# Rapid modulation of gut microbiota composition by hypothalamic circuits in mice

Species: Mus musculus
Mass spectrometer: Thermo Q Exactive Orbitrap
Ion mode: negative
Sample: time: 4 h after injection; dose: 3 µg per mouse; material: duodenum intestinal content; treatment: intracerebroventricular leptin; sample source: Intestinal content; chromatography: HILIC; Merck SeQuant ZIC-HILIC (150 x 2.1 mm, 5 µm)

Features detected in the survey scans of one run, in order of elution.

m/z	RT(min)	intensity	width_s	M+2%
254.9266	12.99	3.9e4	19	-
253.0500	13.04	2.8e5	16	-
90.9933	13.04	1.1e5	23	-
306.1307	13.04	1.1e5	23	-
254.0154	13.04	9.2e4	39	-
116.9299	13.04	6.3e4	61	-
121.0054	13.04	4.3e4	32	-
238.0206	13.04	3.6e4	23	-
246.9878	13.04	3.6e4	48	-
125.0006	13.04	2.9e4	19	-
178.0520	13.04	2.9e4	103	-
233.0782	13.10	5.0e5	13	-
276.1201	13.10	4.0e5	16	-
248.9219	13.10	2.4e5	32	-
339.1160	13.10	2.4e5	10	-
175.0257	13.10	2.4e5	39	-
363.1522	13.10	1.5e5	13	-
232.9446	13.10	1.3e5	29	-
119.0362	13.10	1.0e5	157	-
437.2516	13.10	9.1e4	23	-
413.1790	13.10	7.7e4	19	-
321.0877	13.10	7.6e4	32	-
333.1416	13.10	7.0e4	29	-
259.0221	13.10	5.4e4	19	-
249.9421	13.10	4.9e4	39	-
103.0048	13.10	4.9e4	61	-
230.0072	13.10	4.9e4	23	-
145.0154	13.10	4.1e4	29	-
412.1835	13.10	3.9e4	16	-
118.0061	13.10	3.9e4	64	-
188.9428	13.10	3.4e4	19	-
666.1641	13.10	3.3e4	16	-
91.0276	13.15	3.8e5	55	-
132.8691	13.15	3.6e5	35	-
90.9979	13.15	2.5e5	19	-
90.9820	13.15	2.2e5	23	-
232.9316	13.15	2.0e5	39	-
268.0784	13.15	1.9e5	19	-
187.9426	13.15	1.9e5	61	-
428.2882	13.15	1.1e5	16	-
317.1467	13.15	8.7e4	32	-
63.9925	13.15	7.0e4	35	-
186.9348	13.15	4.9e4	52	-
134.0009	13.15	4.7e4	90	-
82.9466	13.15	4.3e4	55	-
190.0189	13.15	3.2e4	42	-
217.9922	13.21	8.5e4	35	-
130.9586	13.21	5.6e4	35	-
118.0241	13.21	4.7e4	183	-
192.0675	13.21	4.1e4	93	-
159.0311	13.21	2.3e4	16	-
246.1095	13.26	6.3e5	13	-
202.0841	13.26	2.7e5	16	-
309.1051	13.26	2.1e5	13	-
129.9770	13.26	1.8e5	32	-
180.9739	13.26	1.3e5	35	-
169.0516	13.26	1.2e5	100	-
192.0344	13.26	1.0e5	42	-
208.9350	13.26	6.5e4	26	-
119.9482	13.26	5.5e4	29	-
258.9156	13.26	4.2e4	23	-
141.0205	13.26	4.0e4	93	-
73.0296	13.26	3.9e4	218	-
124.0164	13.26	2.5e4	26	-
317.1104	13.31	1.8e5	16	-
371.2667	13.31	1.2e5	32	-
373.2094	13.31	8.0e4	13	-
147.0311	13.31	7.7e4	65	-
160.0626	13.31	6.1e4	122	-
139.0049	13.31	4.5e4	81	-
139.0525	13.31	3.9e4	74	-
186.0780	13.31	2.8e4	38	-
390.1630	13.37	1.2e5	13	-
133.0209	13.37	1.0e5	42	-
291.9432	13.37	7.4e4	16	-
273.0201	13.42	4.8e5	26	-
90.9805	13.42	2.8e5	13	-
627.1939	13.42	1.0e5	13	-
255.0098	13.42	7.9e4	22	-
346.1272	13.42	5.4e4	13	-
172.0988	13.42	4.9e4	64	-
141.0318	13.42	3.2e4	64	-
157.0377	13.42	3.1e4	42	-
370.0886	13.47	3.7e5	22	-
292.0721	13.47	3.2e5	16	-
75.5269	13.47	2.6e5	13	-
333.0593	13.47	1.5e5	13	-
447.0949	13.47	1.1e5	13	-
294.0693	13.47	9.3e4	16	-
168.0441	13.47	7.0e4	13	-
183.0052	13.47	5.0e4	74	-
163.0412	13.47	4.3e4	119	-
243.0624	13.47	4.0e4	48	-
173.0828	13.47	3.9e4	74	-
213.1250	13.47	3.9e4	55	-
386.0334	13.53	7.3e5	16	-
317.0101	13.53	1.8e5	19	-
91.0195	13.53	1.0e5	19	-
187.0731	13.53	2.5e4	38	-
92.0351	13.58	6.5e4	93	-
